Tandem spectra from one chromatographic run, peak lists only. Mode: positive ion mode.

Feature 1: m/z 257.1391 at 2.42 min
105.0366=26,111.1212=31,125.0597=24,133.0396=19,137.0495=42,138.0491=26,165.0560=22,165.0860=44,169.1537=23,172.0904=22,175.1072=20,179.0972=29,180.0964=32,183.1028=100,184.1089=27,197.1102=23,209.0785=21,221.1130=24,223.0947=24,239.0562=16,239.1657=23,247.0684=16

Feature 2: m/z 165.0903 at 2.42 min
102.9710=10,105.0353=10,165.0935=100

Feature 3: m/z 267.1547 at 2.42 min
116.0852=15,121.0688=17,125.0611=17,153.0671=19,155.0842=12,173.0455=12,173.1040=15,179.0696=18,205.0630=12,209.0872=13,209.1658=14,211.1021=12,223.0340=18,227.0478=12,231.0647=14,243.0181=12,245.0462=20,249.0398=14,249.0851=17,249.1118=20,250.1570=12,267.1551=100

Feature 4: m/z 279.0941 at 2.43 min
95.0618=2,107.0888=2,108.0345=2,124.0809=7,155.9804=3,156.0127=9,157.0207=2,165.0903=2,186.0326=7,191.1297=2,204.0461=13,205.0549=2,213.1100=3,225.1460=2,241.1267=2,243.1391=2,254.9952=2,263.2456=2,273.0375=2,274.1455=2,277.1766=2,279.0949=100

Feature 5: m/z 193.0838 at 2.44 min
152.0607=8,163.0128=4,167.0662=9,193.0822=100

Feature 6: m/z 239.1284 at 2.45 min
83.0861=19,127.0783=27,139.0750=25,141.0690=23,141.0963=14,163.0741=55,164.1071=19,167.1109=19,179.0229=19,193.0290=23,195.1349=30,203.0386=28,205.1592=20,208.1235=19,217.0643=13,221.0781=14,223.1262=19,239.1312=100

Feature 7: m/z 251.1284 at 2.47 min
120.0892=16,147.0404=73,149.0977=66,153.0905=100,169.1273=96,183.1011=88,186.0537=47,209.0914=47,217.0721=26,217.1980=65,221.2250=66,233.1613=39,234.1053=66,234.1649=60,244.9715=18,247.0871=35,249.0975=68,249.1283=49

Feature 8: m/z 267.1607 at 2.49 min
97.0619=31,99.0446=29,109.0963=18,143.1119=36,149.0908=35,173.0514=26,175.0851=21,178.0633=30,179.0282=35,187.0762=24,197.0135=33,207.0713=17,210.0759=19,247.1005=6,249.1018=100,249.1669=16,251.1874=44,263.0737=23,265.1824=21

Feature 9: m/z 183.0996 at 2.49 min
99.0442=61,119.0851=79,125.0627=65,126.0616=100,141.0897=57,148.9789=68,159.9681=56,165.1107=69,166.0978=97,170.0569=64,177.9627=59,177.9832=63

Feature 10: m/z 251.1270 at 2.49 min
95.0423=19,99.0420=10,105.0231=11,167.9830=13,173.0962=17,175.0771=15,183.0690=11,187.0515=11,193.0946=10,197.0122=11,205.0692=11,205.0861=19,218.0986=20,219.1027=11,220.1073=11,233.1144=7,235.1290=15,251.1252=100

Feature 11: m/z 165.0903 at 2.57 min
95.0316=9,106.0391=7,121.1033=6,123.0824=7,143.9953=6,147.0277=5,147.0970=4,165.0903=100

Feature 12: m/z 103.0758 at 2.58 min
94.3104=1,103.0765=100

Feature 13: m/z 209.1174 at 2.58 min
83.0475=10,99.0435=24,105.0259=7,109.1060=12,119.0861=5,123.0781=7,127.0712=7,127.1018=10,147.0634=7,147.1143=17,149.0569=22,149.1292=6,151.1086=4,153.0938=4,154.0914=6,173.1339=15,190.1279=11,191.1489=13,199.0490=8,209.1139=100

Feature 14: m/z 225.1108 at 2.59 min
99.0412=13,107.0558=22,109.0548=20,113.0592=17,127.0464=29,137.0957=40,143.1047=52,166.0982=18,179.1378=25,191.1380=22,207.0295=11,207.0748=55,207.1074=16,207.1310=46,207.1613=23,209.1518=96,225.1079=100

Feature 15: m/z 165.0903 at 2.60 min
92.0655=20,105.0208=15,105.0346=30,109.0519=15,119.0799=15,121.0966=19,138.9810=15,141.9807=22,143.9854=11,146.1252=11,161.9932=13,165.0904=100

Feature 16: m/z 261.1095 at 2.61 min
139.0646=41,206.9689=45,207.1002=42,207.1907=9,208.1317=55,210.0745=40,211.0153=39,237.0658=92,245.1167=17,249.0483=100

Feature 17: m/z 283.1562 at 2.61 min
95.0854=50,97.0592=57,97.1013=51,111.0767=49,149.0390=53,149.0537=85,159.0852=45,165.0981=52,168.0697=60,171.1442=96,189.0933=43,193.0783=51,211.0949=46,215.0505=46,231.0537=66,247.2481=59,265.1117=75,265.1543=84,265.2511=100,266.1445=47,281.1171=79,281.1406=81

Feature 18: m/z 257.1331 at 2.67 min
97.1040=56,105.0294=100,141.0878=92,165.0952=47,171.0977=62,173.0691=38,180.0819=65,187.0209=74,191.0408=49,193.0812=60,196.9653=33,197.0141=39,201.0551=83,205.0087=55,205.0740=48,205.1205=60,215.0291=56,217.0163=73,235.0905=56,240.1115=64,240.9657=62,251.0718=39

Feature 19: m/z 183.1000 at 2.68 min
95.0462=7,124.0427=5,125.0597=9,131.9754=7,136.0813=8,140.0441=7,141.9313=7,149.0967=8,153.0506=11,155.0648=6,160.1063=2,162.9791=3,165.0824=7,167.0687=10,173.0699=9,183.0999=100

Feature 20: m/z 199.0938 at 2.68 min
113.0644=68,123.0696=77,142.9934=37,155.0750=43,178.0088=51,180.0338=60,181.0935=100,181.1247=66,183.1415=41

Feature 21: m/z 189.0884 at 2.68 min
100.0672=10,101.0811=6,109.0605=8,125.0808=9,136.0856=6,153.1307=8,189.0905=100

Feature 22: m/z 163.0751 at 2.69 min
101.0634=7,105.0332=16,122.0895=8,124.1538=7,131.0403=10,144.0834=2,163.0780=100

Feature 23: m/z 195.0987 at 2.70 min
110.0344=24,139.0775=22,163.0741=17,173.9865=21,179.1043=12,195.1023=100

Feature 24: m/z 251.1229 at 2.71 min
105.0330=6,141.0952=9,145.0721=6,154.9972=6,157.0952=6,159.0891=4,161.0447=9,165.0919=5,169.0471=8,173.0670=6,187.0794=6,188.0798=8,191.0538=6,211.0773=6,215.0240=3,217.0728=8,219.0978=4,221.0203=4,229.0813=6,233.0866=6,251.1243=100

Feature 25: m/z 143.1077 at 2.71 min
79.0471=11,83.0879=16,97.1032=29,98.0987=14,101.0555=17,107.0807=23,125.0505=10,125.0939=33,126.0951=8,143.1093=100

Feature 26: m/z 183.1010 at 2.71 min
81.0256=9,81.0676=11,97.9640=9,99.0830=6,117.0753=13,123.1216=10,142.9594=7,159.9699=9,173.1710=9,177.9961=9,183.1008=100

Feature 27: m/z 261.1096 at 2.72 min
143.1095=81,161.1026=39,165.0940=44,171.0355=75,181.0963=56,207.1458=100,209.1512=55,225.1601=55,239.0874=38,241.1093=37,242.1166=45,243.0472=54,247.1677=12

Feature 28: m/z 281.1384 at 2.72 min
97.0938=42,107.0862=38,110.9730=46,133.0413=54,149.1019=49,151.1180=38,179.0633=46,182.0795=40,182.0966=48,184.9688=57,185.1183=79,189.0553=47,195.0963=52,240.0921=46,245.1668=43,245.2090=45,247.2497=50,263.1043=100,263.1563=38,263.2356=40,265.1024=49,279.1370=38

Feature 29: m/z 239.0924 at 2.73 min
83.0837=22,89.0447=20,95.0839=20,105.0356=16,109.1055=18,133.0846=21,163.0764=78,164.0829=21,181.0570=25,195.1171=27,198.0601=7,220.0907=27,221.1027=29,222.8528=5,235.1098=6,239.0897=100

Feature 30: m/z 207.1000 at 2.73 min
125.9792=59,149.0957=51,167.1372=31,171.1018=80,173.9233=42,177.0673=72,189.0949=64,189.1396=42,191.0561=100,191.1265=19

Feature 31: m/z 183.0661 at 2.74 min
97.9455=7,110.9690=5,115.0433=12,128.9855=7,131.9848=7,139.0051=9,141.9602=8,147.1063=6,155.0622=6,159.9421=4,159.9721=7,160.9705=10,161.0131=9,165.0934=9,179.0161=9,180.0187=5,183.0675=100

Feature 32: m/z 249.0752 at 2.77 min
125.0990=45,129.0267=70,135.0686=51,167.0037=100,187.1050=57,215.0176=69,233.1180=46,247.0963=52

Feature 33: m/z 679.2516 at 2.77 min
233.0330=2,242.1546=2,292.7790=2,306.1007=2,321.1134=2,337.0235=4,337.1070=60,338.0994=14,339.1773=3,347.0779=2,363.1287=2,365.1375=100,365.2008=4,366.1381=25,367.1671=3,383.1643=2,424.1969=2,477.1343=3,677.2192=4

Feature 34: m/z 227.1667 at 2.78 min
83.0516=11,84.9619=11,85.0646=10,103.0779=10,113.0617=10,115.0679=11,121.0340=22,125.0993=11,127.0746=11,133.1059=16,135.0516=11,153.0931=14,155.0761=14,165.0557=15,166.0691=10,169.1227=11,191.1493=23,208.1326=11,209.1535=100,210.1653=10,211.0889=19,227.1683=20

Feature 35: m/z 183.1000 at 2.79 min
97.0514=15,123.0653=16,141.0671=8,155.0621=13,159.9493=11,159.9737=21,167.1052=15,176.9629=14,177.9771=9,183.0997=100

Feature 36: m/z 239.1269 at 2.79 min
105.0295=100,106.0354=17,117.0884=19,122.0999=14,126.9901=37,133.1033=7,143.1106=22,149.0674=15,159.0816=27,163.0730=30,163.0867=28,171.0367=21,207.0415=12,209.1201=34

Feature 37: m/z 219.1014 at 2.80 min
105.0162=17,105.0352=14,113.0546=8,127.0759=12,158.0719=12,160.9947=17,163.1013=8,174.0866=17,176.1133=6,189.0138=13,189.0802=7,192.0760=10,197.0195=7,203.0728=14,212.9879=16,215.0089=13,219.0986=100

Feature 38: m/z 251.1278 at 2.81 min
105.0287=3,123.0466=6,149.0952=6,155.0834=5,161.0791=4,171.0845=6,172.0766=4,185.0932=6,189.1131=4,191.0632=4,195.1030=4,205.0720=5,205.1144=3,205.1614=4,207.1087=4,217.1313=4,219.0175=8,233.0873=3,233.1194=9,234.1185=4,243.0535=5,251.1273=100

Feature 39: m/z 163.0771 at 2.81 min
100.9901=16,105.0400=11,123.0763=15,163.0757=100

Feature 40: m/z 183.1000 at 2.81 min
115.9859=17,123.0440=15,123.0812=10,125.0762=16,159.8893=14,159.9752=12,165.1294=9,167.1098=12,183.0992=100

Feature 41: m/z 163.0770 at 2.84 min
105.0072=12,105.0382=18,123.0374=11,163.0742=100

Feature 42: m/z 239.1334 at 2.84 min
95.0824=22,105.0385=50,123.0133=25,163.0798=49,164.9635=16,173.0111=6,176.0386=21,179.0691=26,181.1204=18,185.0346=31,205.1039=15,215.0143=17,221.0947=17,221.1173=12,221.1665=11,222.1661=21,239.1297=100

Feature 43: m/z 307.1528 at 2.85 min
99.0446=23,161.0921=18,167.0522=20,181.0303=23,183.0177=21,205.0653=30,205.1630=21,209.9320=14,216.0822=19,247.0835=23,251.0850=17,255.0723=17,259.0632=18,259.0976=16,261.0714=20,266.1432=24,285.0858=29,291.1963=20,305.0891=15,305.1245=26,305.1422=37,307.1552=100

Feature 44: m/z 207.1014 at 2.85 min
85.0728=6,105.0713=21,125.0470=13,163.1488=22,164.1150=4,165.0505=27,171.1153=46,179.0051=20,191.2475=14,201.0116=16,207.1001=100

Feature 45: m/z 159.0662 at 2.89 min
99.0750=13,106.9916=9,113.9628=6,117.0555=30,130.9630=9,140.0520=19,141.0934=9,159.0652=100

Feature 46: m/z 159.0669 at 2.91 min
99.0451=5,113.0955=6,117.0444=14,133.0874=6,141.0852=15,148.0686=7,159.0656=100

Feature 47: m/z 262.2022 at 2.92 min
95.0869=12,97.0688=10,97.0972=12,109.0976=18,127.0691=12,127.1119=11,131.0792=11,141.0573=9,153.0800=9,191.1439=12,192.0139=11,197.1039=9,209.1597=34,210.1545=10,224.1420=9,225.1155=9,227.1617=100,228.1408=9,228.1712=36,234.7480=9,239.0830=13,260.1374=21

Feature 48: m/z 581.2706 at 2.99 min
111.0738=2,249.1472=2,265.1321=4,265.1506=2,267.1569=100,268.1611=15,269.1202=2,269.1707=5,319.1159=2,337.1071=17,338.1118=3,339.1845=3

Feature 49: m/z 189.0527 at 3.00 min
101.0487=15,101.0977=47,125.0963=28,129.9234=16,174.0966=13,185.0588=17,189.0554=100

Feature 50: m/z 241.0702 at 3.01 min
119.0809=14,125.0781=9,131.9746=14,143.1047=14,149.1014=5,162.0997=21,163.0794=10,164.0787=12,181.0362=15,191.1783=8,195.1200=8,197.1098=12,201.0387=26,207.0771=12,207.1452=40,209.1253=8,223.1279=21,223.1743=10,225.1170=11,225.1359=14,239.1252=4,241.0727=100

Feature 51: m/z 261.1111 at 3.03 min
95.0906=4,101.0619=8,130.0030=4,153.1126=7,180.1330=5,193.0782=4,198.9581=4,203.0669=4,207.1475=5,209.1555=4,211.0978=3,215.1284=7,222.1163=4,225.0964=4,227.1685=8,235.0411=5,242.1800=5,243.1150=5,243.1675=5,245.0633=5,259.0943=3,261.1091=100

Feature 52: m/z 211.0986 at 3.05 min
105.0367=36,106.0353=29,119.0891=12,123.0483=20,149.0264=7,149.0608=100,149.8193=4,151.0716=12,157.0192=7,166.0514=9,178.9875=16,192.0749=10,192.1400=9,193.0659=9,193.1263=11,194.1340=29,197.0181=11

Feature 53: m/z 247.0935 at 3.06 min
149.0895=5,153.0958=18,189.0483=16,201.0680=9,211.1366=15,217.0969=14,229.1368=29,231.1185=15,243.0203=17,245.0828=10,247.0921=100

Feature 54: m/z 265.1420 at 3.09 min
85.0613=1,101.0504=1,125.0588=1,155.0590=2,164.0446=1,167.0944=1,173.0535=2,175.0694=1,186.1405=1,191.1113=1,203.0503=1,205.0893=3,206.0892=1,207.1020=2,209.1225=2,215.0492=1,221.1497=1,223.0991=1,249.1117=2,249.1419=1,249.8289=1,265.1418=100

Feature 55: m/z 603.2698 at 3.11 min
180.9871=9,185.0495=9,193.1559=9,211.1761=10,216.0200=12,227.0619=27,246.0658=12,263.0745=25,265.1437=10,279.1050=10,286.0822=9,291.1176=21,319.1436=9,337.0843=15,337.1144=10,365.1475=25,395.2158=17,415.1673=100,416.1753=12,417.1172=14,431.1359=9,435.1420=10

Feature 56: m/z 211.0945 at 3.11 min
98.9838=30,105.0338=7,106.0368=2,127.0781=2,149.0277=2,149.0608=23,150.0401=2,151.0700=2,155.0164=3,155.0456=11,159.0208=2,166.0874=2,167.0662=4,169.0889=2,175.1464=2,193.0996=2,193.1219=3,193.1430=3,194.1668=2,195.1096=2,195.1371=2,211.0933=100

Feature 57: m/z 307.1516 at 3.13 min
105.0304=4,115.0551=4,125.0953=3,179.1122=4,187.0674=5,187.1093=3,197.1828=4,199.1095=4,217.1179=3,228.2276=3,239.0735=3,249.1465=5,265.1481=4,273.1258=3,283.0052=4,289.1648=5,289.1967=3,291.1814=3,305.0687=3,305.1016=10,305.1359=10,307.1526=100

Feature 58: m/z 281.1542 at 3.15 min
107.0503=82,133.0679=38,147.0750=16,148.0728=8,158.9879=8,161.0870=10,161.1026=12,169.0621=7,174.0950=8,177.0139=9,187.1085=40,188.0923=7,188.1165=10,199.0987=7,207.0772=7,225.0549=7,225.0874=7,247.2470=11,263.1599=7,268.0494=7,268.1048=9,281.1526=100

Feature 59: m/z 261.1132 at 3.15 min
107.0314=9,111.0419=7,143.0784=8,153.0938=7,172.0592=7,183.1320=6,189.1150=8,225.0930=6,225.1465=12,225.8685=3,227.1620=16,235.1789=10,238.0352=8,243.1679=6,244.1470=8,254.0229=7,261.1106=100

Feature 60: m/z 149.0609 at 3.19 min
105.0246=4,149.0622=100

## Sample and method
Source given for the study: environmental samples
MS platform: maXis
Study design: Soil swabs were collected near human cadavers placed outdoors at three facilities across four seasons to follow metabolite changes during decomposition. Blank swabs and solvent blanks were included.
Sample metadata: setting: semi-arid steppe facility; material: soil swab near human cadaver; treatment: cadaver decomposition; method: reverse phase C18, positive ESI, maXis II
Title: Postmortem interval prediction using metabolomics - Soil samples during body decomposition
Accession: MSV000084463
